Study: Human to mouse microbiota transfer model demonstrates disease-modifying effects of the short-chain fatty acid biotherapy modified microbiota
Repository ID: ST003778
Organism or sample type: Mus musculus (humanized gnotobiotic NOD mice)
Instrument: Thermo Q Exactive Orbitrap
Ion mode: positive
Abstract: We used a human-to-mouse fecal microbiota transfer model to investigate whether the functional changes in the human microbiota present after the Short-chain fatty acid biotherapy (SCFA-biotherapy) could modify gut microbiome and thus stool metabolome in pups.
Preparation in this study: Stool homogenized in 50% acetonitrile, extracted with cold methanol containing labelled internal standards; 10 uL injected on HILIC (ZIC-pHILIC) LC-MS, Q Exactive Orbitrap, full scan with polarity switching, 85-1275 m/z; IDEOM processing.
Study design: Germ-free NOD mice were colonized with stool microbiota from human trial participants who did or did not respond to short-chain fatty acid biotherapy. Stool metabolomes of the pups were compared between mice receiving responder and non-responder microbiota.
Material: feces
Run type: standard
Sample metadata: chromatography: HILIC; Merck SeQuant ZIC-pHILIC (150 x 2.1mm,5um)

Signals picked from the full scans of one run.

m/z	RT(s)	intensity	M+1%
212.0743	718	6.2e5	-
214.0913	723	3.8e6	-
178.1231	723	8.2e5	-
212.0956	724	8.8e7	-
138.0553	724	6.4e6	-
195.9878	724	1.0e6	-
296.9186	725	7.9e5	-
214.0696	725	6.4e5	-
182.0679	730	2.6e6	5
274.9107	735	1.3e6	-
404.1757	736	1.0e6	-
234.9183	739	2.1e6	-
340.8819	742	8.7e5	-
318.9004	743	9.4e5	-
283.1656	745	2.1e6	26
196.0838	752	8.9e5	-
222.0991	754	6.2e5	-
240.1096	755	4.0e7	10
262.0915	755	8.4e6	10
278.0654	755	1.5e6	-
400.2102	755	6.4e5	-
194.1182	757	3.7e6	-
325.0527	758	7.1e6	13
224.1286	758	2.6e6	17
372.1958	758	1.2e6	-
148.0972	758	6.2e5	-
116.0708	761	1.3e6	-
144.0658	761	1.0e6	-
144.0343	761	6.7e5	-
168.9465	764	2.0e6	-
144.0586	764	1.6e6	-
300.2046	765	6.8e5	-
144.0611	766	2.0e6	-
144.0967	766	1.9e6	-
161.0825	766	6.4e5	-
144.1043	767	9.8e5	-
268.0313	768	1.5e6	-
193.0978	768	7.8e5	-
380.9010	770	6.0e5	-
144.0650	771	1.8e6	-
